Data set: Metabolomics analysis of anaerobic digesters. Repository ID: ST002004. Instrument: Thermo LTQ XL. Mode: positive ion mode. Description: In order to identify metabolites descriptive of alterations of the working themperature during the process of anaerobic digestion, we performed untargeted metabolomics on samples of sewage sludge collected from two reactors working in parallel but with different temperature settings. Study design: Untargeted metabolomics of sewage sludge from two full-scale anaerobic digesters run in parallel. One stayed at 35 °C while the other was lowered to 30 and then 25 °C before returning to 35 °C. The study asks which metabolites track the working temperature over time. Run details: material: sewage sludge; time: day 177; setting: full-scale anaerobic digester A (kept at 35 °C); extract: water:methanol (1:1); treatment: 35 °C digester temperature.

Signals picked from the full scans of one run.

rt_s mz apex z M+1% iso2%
1239 114.893 9.9e3 - - -
1239 166.116 9.5e3 - - -
1239 164.095 8.2e3 - - -
1239 194.117 8.1e3 - - -
1240 164.106 5.5e4 - - -
1241 268.103 1.5e4 - - -
1242 164.106 8.3e4 - - -
1242 109.076 8.1e3 - - -
1243 165.109 3.0e5 - - -
1243 507.328 1.0e4 - - -
1243 96.921 7.8e3 - - -
1244 256.964 2.0e4 - - -
1244 105.042 1.1e4 - - -
1244 372.347 8.6e3 - - -
1244 155.154 1.5e4 - - -
1245 330.336 9.4e3 - - -
1245 66.148 9.2e3 - - -
1246 391.284 1.2e4 - - -
1247 140.001 1.7e5 - - -
1247 286.121 1.6e4 - - -
1247 414.322 1.4e4 1 45 -
1247 114.892 9.0e3 - - -
1248 165.109 3.0e5 - - -
1248 286.107 1.2e4 - - -
1248 95.060 8.4e3 - - -
1248 172.152 7.1e3 - - -
1249 243.287 1.0e4 - - -
1249 81.044 9.4e3 - - -
1250 74.096 1.2e5 - - -
1251 164.127 7.8e3 - - -
1252 164.122 1.0e4 - - -
1252 391.224 7.3e3 - - -
1253 146.093 1.9e4 - - -
1253 60.045 7.2e3 - - -
1254 164.104 2.4e4 - - -
1254 288.117 1.4e4 - - -
1254 286.124 7.9e3 - - -
1254 120.966 1.9e4 - - -
1256 192.141 5.0e4 - - -
1256 288.118 1.3e4 - - -
1256 130.058 7.2e3 - - -
1257 325.073 2.1e4 - - -
1257 146.094 1.5e4 - - -
1257 166.116 1.4e4 - - -
1257 406.202 8.1e3 - - -
1258 155.154 1.0e4 - - -
1258 158.985 8.2e3 - - -
1259 165.109 2.9e5 - - -
1259 398.002 1.2e4 - - -
1259 200.026 1.1e4 - - -
1259 131.162 8.0e3 - - -
1259 139.990 7.3e3 - - -
1260 64.015 3.0e5 - - -
1260 158.996 4.8e4 - - -
1260 104.107 8.3e3 - - -
1260 218.996 8.1e3 - - -
1260 269.100 7.3e3 - - -
1260 158.985 7.2e3 - - -
1261 164.114 4.5e4 - - -
1262 166.112 1.3e4 - - -
1262 194.117 8.4e3 - - -
1262 151.096 7.1e3 - - -
1263 268.097 2.1e4 - - -
1263 114.091 1.9e4 - - -
1263 117.113 1.6e4 - - -
1263 79.991 8.9e3 - - -
1263 164.131 7.5e3 - - -
1264 306.263 1.0e4 - - -
1265 140.001 1.7e5 - - -
1265 77.071 1.1e4 - - -
1266 104.107 1.1e4 - - -
1267 164.140 1.9e4 - - -
1267 146.980 1.7e4 - - -
1268 286.107 2.0e4 - - -
1268 104.992 1.0e4 - - -
1269 167.110 1.2e4 - - -
1269 207.159 8.1e3 - - -
1271 64.015 3.1e5 - - -
1271 164.079 1.8e4 - - -
1272 194.117 1.0e4 - - -
1272 164.098 1.0e4 - - -
1274 164.115 4.1e4 - - -
1274 268.097 2.3e4 - - -
1275 164.103 3.0e4 - - -
1276 98.975 1.2e4 - - -
1277 165.109 3.1e5 - - -
1277 124.095 1.6e4 - - -
1277 151.096 9.5e3 - - -
1278 192.141 4.9e4 - - -
1278 384.082 1.4e4 - - -
1279 167.964 1.1e4 - - -
1280 286.120 2.0e4 - - -
1280 81.044 9.9e3 - - -
1280 482.404 7.8e3 - - -
1281 64.015 3.0e5 1 1 -
1281 546.399 1.4e4 - - -
1281 222.152 7.8e3 - - -
1281 168.122 7.3e3 - - -
1281 338.968 7.2e3 - - -
1281 325.073 1.9e4 - - -
1282 164.120 2.3e4 - - -
1282 83.060 9.8e3 - - -
1282 146.980 7.8e3 - - -
1283 449.216 1.0e4 - - -
1283 95.060 8.1e3 - - -
1285 164.102 3.5e4 - - -
1286 164.106 8.8e4 - - -
1286 120.966 2.6e4 - - -
1286 146.093 2.3e4 - - -
1286 325.069 1.1e4 - - -
1287 96.921 1.5e4 - - -
1287 114.892 1.0e4 - - -
1287 104.992 1.0e4 - - -
1287 105.042 1.0e4 - - -
1288 306.264 9.0e3 - - -
1289 287.117 1.2e5 - - -
1289 286.120 1.9e4 - - -
1289 222.163 7.0e3 - - -
1290 286.108 2.0e4 - - -
1290 326.067 1.3e4 - - -
1290 104.992 9.5e3 - - -
1290 56.049 9.1e3 - - -
1290 268.098 2.0e4 - - -
1290 242.087 1.6e4 - - -
1291 165.109 3.3e5 - - -
1291 370.331 8.8e3 - - -
1291 289.112 8.3e3 - - -
1291 262.201 7.5e3 - - -
1292 144.982 1.7e4 - - -
1294 81.988 2.7e4 - - -
1294 59.061 1.9e4 - - -
1294 260.044 7.1e3 - - -
1295 60.057 1.0e4 - - -
1295 420.279 7.5e3 - - -
1297 80.993 7.7e3 - - -
1298 114.091 1.3e4 - - -
1298 507.328 8.7e3 - - -
1298 164.122 8.5e3 - - -
1298 164.090 7.5e3 - - -
1299 164.171 2.3e4 - - -
1299 146.093 2.1e4 - - -
1299 194.517 8.2e3 - - -
1299 200.025 7.6e3 - - -
1300 268.103 1.5e4 - - -
1301 306.264 1.1e4 - - -
1301 167.963 8.3e3 - - -
1301 79.029 7.1e3 - - -
1302 146.094 2.0e4 - - -
1303 326.067 1.3e4 - - -
1303 247.210 8.2e3 - - -
1303 243.287 7.4e3 - - -
1304 64.015 2.8e5 - - -
1304 256.965 8.9e3 - - -
1304 105.042 7.6e3 - - -
1306 166.113 1.5e4 - - -
1306 449.216 8.1e3 - - -
1307 61.047 9.7e3 - - -
1308 164.105 5.1e4 - - -
1309 164.107 9.5e4 - - -
1309 286.108 1.8e4 - - -
1310 165.109 3.2e5 - - -
1310 112.895 2.4e4 - - -
1311 164.104 2.7e4 - - -
1311 178.125 2.5e4 - - -
1311 150.094 1.5e4 - - -
1311 281.188 8.2e3 - - -
1311 109.076 7.3e3 - - -
1311 503.376 7.3e3 - - -
1312 398.002 1.2e4 - - -
1312 372.347 8.4e3 - - -
1313 286.120 1.8e4 - - -
1313 131.162 7.7e3 - - -
1314 64.015 2.7e5 - - -
1315 364.091 2.2e4 - - -
1317 268.096 3.3e4 - - -
1317 164.080 1.8e4 - - -
1317 199.180 1.2e4 - - -
1317 326.067 1.1e4 - - -
1318 112.896 2.2e4 - - -
1318 114.091 1.3e4 - - -
1318 64.015 2.4e5 - - -
1318 166.106 2.1e5 - - -
1318 212.087 1.4e4 - - -
1318 546.399 9.9e3 - - -
1319 165.109 3.2e5 1 6 -
1319 204.141 1.2e4 - - -
1320 222.163 1.1e4 - - -
1320 96.921 8.9e3 - - -
1322 164.113 7.8e4 - - -
1322 164.126 1.0e4 - - -
1323 164.115 2.9e4 - - -
1323 104.992 9.1e3 - - -
1323 98.975 8.0e3 - - -
1324 123.091 3.6e5 - - -
1324 164.106 7.2e4 - - -
1324 164.140 1.8e4 - - -
1324 120.966 1.5e4 - - -
1325 165.109 3.1e5 - - -
1325 101.071 9.6e4 - - -
1325 146.099 1.2e4 - - -
1325 247.209 7.6e3 - - -
1326 64.015 2.1e5 - - -
1326 114.091 1.7e4 - - -
1327 507.328 8.0e3 - - -
1328 358.367 1.3e4 - - -
1328 60.044 3.9e5 - - -
1329 325.073 1.4e4 - - -
1330 117.113 3.0e4 - - -
1330 286.107 1.6e4 - - -
1330 105.042 1.4e4 - - -
1330 146.980 1.1e4 - - -
1330 449.216 9.0e3 - - -
1330 267.172 8.9e3 - - -
1330 80.993 7.9e3 - - -
1331 194.117 7.9e3 - - -
1332 64.015 2.4e5 - - -
1332 146.093 2.2e4 - - -
1332 482.404 8.3e3 - - -
1332 81.044 7.4e3 - - -
1333 164.107 9.2e4 - - -
1333 81.987 3.2e4 - - -
1333 268.098 2.2e4 - - -
1333 164.098 1.7e4 - - -
1333 463.302 1.3e4 - - -
1333 458.349 1.2e4 - - -
1333 356.352 8.0e3 - - -
1335 165.109 3.2e5 - - -
1335 286.108 1.9e4 - - -
1336 164.101 1.8e4 - - -
1336 406.202 1.1e4 - - -
1337 206.991 1.0e4 - - -
1337 370.331 9.6e3 - - -
1337 114.893 9.4e3 - - -
1337 281.188 7.4e3 - - -
1337 207.159 7.1e3 - - -
1337 123.091 3.5e5 - - -
1337 140.001 9.3e4 - - -
1337 146.094 1.2e4 - - -
1337 104.992 9.2e3 - - -
1338 164.126 8.8e3 - - -
1339 165.109 3.2e5 - - -
1340 158.012 2.0e4 - - -
1340 330.336 8.8e3 - - -
1341 325.073 1.5e4 - - -
1341 98.975 7.8e3 - - -
1342 112.895 2.1e4 - - -
1342 326.067 1.3e4 - - -
1343 56.049 7.1e3 - - -
1344 96.921 1.0e4 - - -
1344 167.963 7.3e3 - - -
1345 164.116 4.2e4 - - -
1345 164.171 2.8e4 - - -
1345 164.049 2.6e4 - - -
1345 219.017 1.5e4 - - -
1345 193.143 8.2e3 - - -
1345 114.893 8.2e3 - - -
1346 123.091 3.8e5 - - -
1346 164.121 1.3e4 - - -
1346 81.044 8.4e3 - - -
1346 60.057 1.3e4 - - -
1346 459.351 8.3e3 - - -
1346 155.154 7.2e3 - - -
1347 77.071 1.2e4 - - -
1348 80.993 9.3e3 - - -
1348 391.224 9.2e3 - - -
1348 482.405 8.3e3 - - -
1349 120.966 1.5e4 - - -
1349 114.091 9.4e3 - - -
1350 146.095 1.1e4 - - -
1352 74.096 7.5e4 - - -
1352 104.992 8.6e3 - - -
1352 164.091 8.0e3 - - -
1352 378.321 7.7e3 - - -
1353 155.087 8.3e3 - - -
1354 164.103 2.8e4 - - -
1354 178.125 2.3e4 - - -
1354 609.175 1.2e4 - - -
1355 61.047 9.9e3 - - -
1355 151.096 7.1e3 - - -
1356 325.073 1.6e4 - - -
1356 166.116 8.4e3 - - -
1356 74.096 9.3e4 - - -
1356 286.122 1.1e4 - - -
1357 165.109 3.0e5 - - -
1358 268.097 2.0e4 - - -
1359 140.001 7.8e4 - - -
1359 224.128 1.3e4 - - -
1359 263.178 1.0e4 - - -
1360 64.015 2.7e5 - - -
1360 192.141 4.1e4 - - -
1360 286.119 3.4e4 - - -
1360 166.114 1.6e4 - - -
1360 164.120 1.5e4 - - -
1360 146.094 1.3e4 - - -
1360 96.921 7.9e3 - - -
1360 274.237 7.6e3 - - -
1362 114.892 7.9e3 - - -
1363 164.079 1.7e4 - - -
1365 288.118 1.1e4 - - -
1365 326.067 1.1e4 - - -
1365 268.103 1.2e4 - - -
1366 123.091 3.5e5 - - -
1366 398.002 1.4e4 - - -
1367 479.276 1.5e4 - - -
1367 247.209 8.1e3 - - -
1368 165.109 2.9e5 - - -
1370 326.068 1.1e4 - - -
1372 123.091 3.5e5 - - -
1372 165.116 7.4e3 - - -
1374 165.109 3.3e5 - - -
1374 59.061 2.3e4 - - -
1375 411.321 1.5e4 - - -
1375 268.103 1.1e4 - - -
1375 105.042 9.2e3 - - -
1375 96.921 8.5e3 - - -
1375 438.378 7.6e3 - - -
1375 256.964 7.3e3 - - -
1377 170.128 2.3e4 - - -
1377 112.895 2.2e4 - - -
1377 288.117 1.0e4 - - -
1378 60.044 3.5e5 - - -
1380 146.094 1.8e4 - - -
1380 77.071 1.0e4 - - -
1380 609.175 8.6e3 - - -
1380 164.125 8.2e3 - - -
1380 217.104 7.6e3 - - -
1381 164.140 1.1e4 - - -
1381 81.044 9.7e3 - - -
1381 384.081 8.1e3 - - -
1382 192.141 3.7e4 - - -
1382 60.057 9.9e3 - - -
1382 79.029 7.8e3 - - -
1384 165.109 2.9e5 - - -
1384 114.091 1.6e4 - - -
1384 325.073 1.4e4 - - -
1385 81.987 2.0e4 - - -
1385 286.106 1.4e4 - - -
1385 155.154 9.3e3 - - -
1386 123.091 3.3e5 - - -
1386 64.015 2.5e5 - - -
1386 74.096 8.9e4 - - -
1387 140.001 5.9e4 - - -
1388 164.102 2.1e4 - - -
1389 330.336 1.1e4 - - -
1391 165.109 2.6e5 - - -
1392 104.107 8.7e3 - - -
1394 326.067 1.2e4 - - -
1394 114.893 8.7e3 - - -
1395 64.015 2.5e5 - - -
1395 166.106 1.8e5 - - -
1395 287.116 9.2e4 - - -
1395 246.206 4.4e4 - - -
1395 146.093 1.8e4 - - -
1395 286.108 1.7e4 - - -
1395 104.992 8.9e3 - - -
1396 123.091 2.8e5 - - -
1396 435.250 1.1e4 - - -
1397 166.113 1.6e4 - - -
1398 60.044 3.7e5 - - -
1398 164.171 2.1e4 - - -
1398 325.073 2.0e4 - - -
1398 222.163 1.4e4 - - -
1398 267.171 1.0e4 - - -
1398 79.029 7.4e3 - - -
1399 372.347 1.2e4 - - -
1399 146.099 1.2e4 - - -
1399 288.117 1.1e4 - - -
1399 96.921 8.9e3 - - -
1399 194.117 7.2e3 - - -
1400 158.153 7.2e3 - - -
1401 449.216 1.1e4 - - -
1403 198.185 3.0e4 - - -
1404 64.015 2.5e5 - - -
1404 165.109 2.7e5 - - -
1405 146.094 1.4e4 - - -
1405 80.993 7.9e3 - - -
1408 105.042 1.1e4 - - -
1408 82.052 8.5e3 - - -
1409 64.015 2.3e5 - - -
1409 164.103 3.1e4 - - -
1409 81.987 2.0e4 - - -
1409 268.099 9.7e3 - - -
1409 289.113 7.5e3 - - -
1410 60.044 3.5e5 - - -
1410 268.103 1.2e4 - - -
1410 167.110 8.3e3 - - -
1410 164.094 8.2e3 - - -
1411 74.096 1.1e5 - - -
1411 120.966 1.8e4 - - -
1411 195.122 1.3e4 - - -
1411 104.992 1.0e4 - - -
1413 382.028 1.2e4 - - -
1414 526.431 7.8e3 - - -
1414 218.033 7.3e3 - - -
1414 60.057 8.9e3 - - -
1417 60.044 3.8e5 - - -
1417 164.049 1.6e4 - - -
1417 164.123 1.1e4 - - -
1418 164.102 3.1e4 - - -
1418 370.331 7.2e3 - - -
